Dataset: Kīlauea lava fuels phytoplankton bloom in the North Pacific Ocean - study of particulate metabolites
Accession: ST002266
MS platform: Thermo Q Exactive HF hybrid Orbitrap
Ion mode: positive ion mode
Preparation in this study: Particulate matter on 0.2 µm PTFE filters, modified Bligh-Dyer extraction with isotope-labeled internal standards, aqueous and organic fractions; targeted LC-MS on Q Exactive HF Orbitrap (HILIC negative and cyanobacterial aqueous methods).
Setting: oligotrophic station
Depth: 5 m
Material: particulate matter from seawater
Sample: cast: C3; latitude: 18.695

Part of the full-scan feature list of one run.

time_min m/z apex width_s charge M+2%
0.72 122.0715 1.1e6 2 - -
0.72 98.0581 7.5e6 2 - -
0.72 269.1251 4.0e6 2 - -
0.72 121.0684 1.8e6 2 - -
0.72 123.1147 9.7e5 2 - -
0.73 151.1441 9.3e6 2 - -
0.73 193.0529 9.1e5 2 - -
0.73 236.1492 8.7e5 3 - -
0.73 179.0736 1.0e7 3 1 4
0.73 162.1124 5.2e6 3 - -
0.73 176.1281 2.2e6 3 - -
0.74 118.0865 5.0e7 3 1 -
0.74 132.1020 2.7e7 4 1 -
0.74 126.1366 3.3e6 2 - -
0.74 165.0580 1.9e6 3 - -
0.74 143.0815 9.3e5 3 - -
0.74 125.9864 4.9e6 177 - -
0.74 222.8791 2.3e6 10 - -
0.74 179.0047 2.2e6 2 - -
0.74 280.8377 1.5e6 9 - -
0.74 340.7934 8.6e5 8 - -
0.75 164.9205 7.8e6 11 - -
0.75 143.9968 2.8e6 177 - -
0.75 147.0474 1.0e6 3 - -
0.75 282.8347 9.5e5 10 - -
0.75 338.7964 9.0e5 8 - -
0.76 146.1175 1.6e7 2 1 -
0.76 134.0812 1.0e6 2 - -
0.76 245.1132 1.4e6 3 - -
0.76 215.0162 9.1e5 1 - -
0.77 206.1387 2.4e6 5 1 -
0.77 353.0556 2.4e6 2 - -
0.77 375.0376 1.9e6 2 - -
0.77 397.0195 1.1e6 2 - -
0.77 94.5459 1.1e6 7 - -
0.77 246.0972 8.7e5 1 - -
0.77 123.0405 2.5e7 11 1 15
0.77 94.0456 7.2e6 10 - -
0.77 141.0508 6.4e6 11 1 16
0.77 164.0668 4.4e6 11 1 -
0.77 100.0248 4.2e6 19 1 18
0.77 152.0706 2.3e6 3 - -
0.77 95.0443 1.5e6 11 - -
0.77 254.9868 1.2e6 9 - -
0.77 127.0728 1.1e6 2 - -
0.77 244.9580 1.1e6 8 - -
0.77 118.0352 9.5e5 21 - -
0.78 144.1019 1.0e7 4 1 -
0.78 151.0614 2.4e6 5 - -
0.78 90.5264 1.7e6 218 - -
0.78 158.1176 1.4e6 4 - -
0.78 246.9552 1.0e6 8 1 30
0.78 138.0549 1.5e7 4 1 -
0.78 155.0814 9.1e6 4 - -
0.81 201.1234 1.5e6 3 1 -
0.81 157.0972 2.0e6 5 1 -
0.81 329.1343 1.3e6 3 - -
0.81 169.0720 1.0e6 5 - -
0.83 95.0496 1.4e6 6 - -
0.84 170.1175 3.2e6 3 1 -
0.84 212.1394 2.4e6 2 1 -
0.85 142.9386 2.0e6 19 - -
0.85 160.1332 2.0e6 3 1 -
0.87 95.0496 1.8e6 2 - -
0.87 246.0973 1.6e6 2 1 -
0.87 154.0772 2.0e6 2 - -
0.87 172.0877 1.8e6 2 - -
0.87 112.0509 9.8e5 2 - -
0.88 153.0737 2.4e7 2 1 -
0.88 171.0843 2.1e7 2 1 -
0.88 193.0893 1.2e7 2 1 4
0.88 204.1231 2.8e6 2 1 -
0.88 131.0704 2.4e6 2 - -
0.88 307.0833 9.7e5 2 - -
0.88 166.0863 6.5e6 1 1 -
0.88 133.0990 4.0e6 2 1 -
0.88 95.0496 2.0e6 3 - -
0.89 132.1020 5.0e6 2 1 4
0.89 158.1176 2.1e6 1 - -
0.89 347.1450 1.6e6 2 1 -
0.89 271.1289 1.3e6 2 - -
0.89 189.0757 1.2e6 1 - -
0.89 259.1289 5.4e6 2 1 -
0.89 329.1344 5.2e6 2 1 -
0.89 139.0502 3.6e6 2 - -
0.89 182.0673 1.6e6 1 - -
0.89 204.0786 9.6e5 1 - -
0.90 136.0618 1.2e7 2 1 -
0.90 245.0988 1.9e6 2 2 -
0.90 214.0646 3.0e6 2 1 5
0.90 189.0048 2.5e6 2 - -
0.90 167.0228 1.9e6 2 - -
0.90 204.0655 1.4e6 2 1 12
0.90 227.0814 1.2e6 2 1 14
0.90 202.0325 1.1e6 2 - -
0.90 186.0549 1.0e6 2 - -
0.90 232.0604 9.8e5 2 - -
0.91 152.0566 4.2e7 2 1 -
0.91 173.0784 1.2e7 2 1 -
0.91 174.0386 6.4e6 2 1 -
0.91 151.0965 1.5e6 2 - -
0.92 169.0356 2.0e6 2 - -
0.92 285.1445 3.3e6 2 1 -
0.94 124.0413 1.8e6 6 1 -
0.97 180.1018 6.1e6 2 1 -
0.98 182.0812 3.0e6 2 1 -
0.98 136.0757 8.8e5 2 1 -
0.99 357.1657 2.5e6 3 1 -
1.00 180.0729 8.6e5 46 2 -
1.01 121.0398 3.9e6 2 1 2
1.01 260.1129 3.1e6 2 1 -
1.01 139.0502 2.4e6 2 1 9
1.03 273.0892 2.3e6 2 1 -
1.03 268.1041 2.1e6 2 1 -
1.04 136.0618 9.9e5 3 - -
1.06 217.1046 1.0e7 2 1 1
1.06 195.1228 1.8e6 2 1 -
1.07 137.0458 8.7e6 2 1 -
1.07 168.0516 2.5e6 2 1 -
1.08 172.9564 9.2e5 463 - -
1.10 164.0567 1.7e6 2 1 -
1.11 128.1311 1.4e6 1 1 -
1.12 174.1365 2.6e6 2 1 -
1.13 166.0862 3.6e6 3 1 -
1.13 120.0810 2.8e6 3 1 -
1.15 95.0496 2.0e6 15 - -
1.17 285.1445 3.2e6 3 1 -
1.17 124.0413 1.0e6 19 - -
1.20 119.0606 1.6e6 3 1 -
1.21 157.0835 4.1e6 3 1 -
1.21 135.1016 1.2e6 3 1 -
1.21 182.0673 8.7e5 3 1 -
1.26 95.0496 2.6e6 14 - -
1.27 194.1176 2.0e6 4 1 -
1.31 261.1309 3.2e6 3 1 -
1.31 239.1489 1.8e6 3 1 -
1.31 100.0761 1.5e6 11 1 -
1.43 95.0496 2.2e6 2 - -
1.48 95.0496 2.0e6 2 - -
1.59 95.0496 2.1e6 7 - -
1.60 171.9929 1.0e6 336 - -
1.61 114.0916 1.1e6 5 1 -
1.62 300.2016 1.4e6 3 1 -
1.62 305.1570 1.1e6 3 1 -
1.62 283.1751 8.8e5 3 1 -
1.89 113.9639 2.3e6 206 - -
1.94 208.1160 1.1e6 3 1 -
1.94 191.0894 1.1e6 3 1 -
1.95 188.0706 1.3e6 3 1 -
1.95 205.0972 1.2e6 3 1 -
1.95 199.9880 1.2e6 151 1 -
1.99 120.0238 9.2e5 65 - -
2.05 149.0233 9.1e5 9 1 -
2.10 344.2279 1.8e6 4 1 1
2.14 182.9852 1.2e6 472 1 -
2.16 120.0238 9.4e5 5 - -
2.23 120.0238 9.2e5 3 - -
2.30 120.0238 9.5e5 4 - -
2.34 158.9613 1.8e6 194 - -
2.34 98.5125 1.1e6 195 - -
2.36 148.1057 8.6e7 3 1 1
2.36 149.1092 9.4e6 3 1 -
2.37 165.1324 1.5e7 3 1 1
2.37 166.1358 1.7e6 3 1 -
2.37 164.1262 1.0e6 4 - -
2.37 147.0996 6.3e6 4 - -
2.38 120.0238 9.8e5 5 - -
2.43 120.0238 9.7e5 3 - -
2.61 178.1338 2.1e6 6 1 -
2.62 120.0238 9.6e5 2 - -
2.71 120.0238 9.6e5 3 - -
2.75 120.0238 9.3e5 3 - -
2.79 388.2541 1.1e6 5 1 2
2.82 120.0238 9.0e5 3 - -
2.86 120.0238 9.6e5 2 - -
2.90 120.0238 9.5e5 4 - -
2.91 214.0894 5.4e7 25 1 5
2.91 95.0496 4.5e6 23 1 -
2.91 118.0654 4.0e6 30 - -
2.91 158.0270 2.8e6 24 1 -
2.91 141.0004 1.8e6 24 1 5
3.01 120.0238 9.5e5 8 - -
3.15 120.0238 9.2e5 2 - -
3.21 120.0238 9.2e5 4 - -
3.24 120.0238 9.2e5 5 - -
3.56 199.9879 1.2e6 6 - -
3.63 199.9879 1.2e6 4 - -
3.63 432.2804 1.1e6 4 1 3
3.66 199.9879 1.2e6 2 - -
3.68 95.0496 1.7e6 20 - -
3.73 199.9879 1.2e6 4 - -
3.82 199.9879 1.3e6 3 - -
3.93 170.1175 8.7e5 3 1 -
3.99 95.0496 1.1e6 2 - -
4.03 199.9879 1.3e6 12 - -
4.04 95.0496 1.6e6 3 - -
4.09 95.0496 1.5e6 6 - -
4.14 476.3067 8.8e5 3 1 4
4.17 95.0496 1.3e6 3 - -
4.21 95.0496 1.2e6 4 - -
4.25 383.1531 3.5e6 2 1 3
4.27 95.0496 1.1e6 4 - -
4.33 95.0496 1.0e6 3 - -
4.35 199.9879 1.3e6 24 - -
4.39 95.0496 9.7e5 2 - -
4.48 95.0496 9.1e5 4 - -
4.60 95.0496 9.5e5 9 - -
4.92 95.0496 1.1e6 8 - -
4.96 135.0966 1.4e6 4 1 -
4.96 171.5679 1.2e6 4 2 -
4.96 151.0547 1.0e6 4 2 -
4.96 181.1019 9.2e6 4 1 1
4.96 134.0903 2.2e6 4 1 6
4.96 133.0841 1.3e6 4 - -
4.96 182.1055 9.9e5 4 1 -
4.97 180.0958 1.2e6 4 - -
5.09 199.9879 1.3e6 114 - -
5.72 143.0396 1.9e6 444 - -
6.32 200.1465 1.3e6 61 - -
6.39 97.9918 3.9e6 632 - -
6.93 199.9879 9.4e5 63 - -
7.16 154.9902 4.6e6 522 1 6
7.28 164.0669 1.9e6 244 - -
7.40 94.0456 2.4e6 337 - -
7.67 246.2428 2.4e6 21 1 -
7.67 145.0352 2.7e6 505 - -
7.75 188.0618 2.3e6 18 2 -
7.96 226.1801 2.3e6 3 1 -
7.96 244.1908 1.8e6 3 1 -
8.07 194.1176 1.3e6 790 - -
8.29 182.1360 1.3e6 24 - -
8.49 123.0406 1.3e6 2 - -
8.72 123.0405 1.3e6 10 - -
8.85 123.0405 1.2e6 2 1 -
8.87 102.0342 2.4e7 510 1 -
8.87 122.5473 1.5e7 487 - -
8.87 139.0179 1.2e7 445 1 -
8.87 167.0128 8.7e6 596 - -
8.87 102.5359 2.1e6 493 - -
8.87 199.9880 1.2e6 67 1 3
8.88 274.2741 1.2e6 4 1 -
8.90 123.0405 1.2e6 2 - -
8.98 314.1850 1.7e6 3 1 5
9.05 110.0204 7.0e6 565 - -
9.05 208.0394 3.2e6 502 - -
9.05 196.0169 8.6e5 458 - -
9.06 274.2738 6.4e7 4 1 1
9.07 111.0394 4.9e6 311 - -
9.09 180.0444 2.5e6 392 1 -
9.10 230.2479 2.4e6 4 1 2
9.10 123.0405 1.1e6 4 - -
9.10 173.0302 1.4e6 495 - -
9.23 123.0405 1.1e6 11 - -
9.24 290.2689 1.3e6 3 1 -
9.36 123.0405 1.0e6 4 - -
9.41 123.0405 1.0e6 3 1 -
9.54 123.0405 9.7e5 6 - -
9.63 123.0405 9.9e5 10 - -
9.75 123.0405 9.1e5 3 - -
9.91 123.0405 9.3e5 7 - -
10.13 123.0405 8.6e5 3 1 -
10.16 302.3053 3.1e6 3 1 2
10.17 123.0405 9.2e5 3 - -
10.25 277.1799 1.4e6 3 1 -
10.56 123.0405 8.5e5 21 - -
10.77 123.0490 1.7e6 485 - -
10.96 313.1435 2.6e6 3 1 2
10.96 149.0234 1.6e6 3 1 -
11.11 118.0654 5.1e6 432 - -
11.25 213.9830 8.8e5 518 - -
11.46 198.0106 2.2e6 521 - -
11.71 270.2792 1.3e6 3 1 -
11.91 425.2875 1.4e6 3 1 3
12.28 271.2745 8.8e5 3 1 -
12.31 199.9881 8.7e5 9 1 6
13.09 338.3418 1.1e6 3 1 -
14.43 537.5358 1.6e6 4 1 7
14.79 565.5669 1.4e6 5 1 8
14.90 663.4540 1.3e6 3 1 10
17.95 144.9821 2.3e7 550 1 45
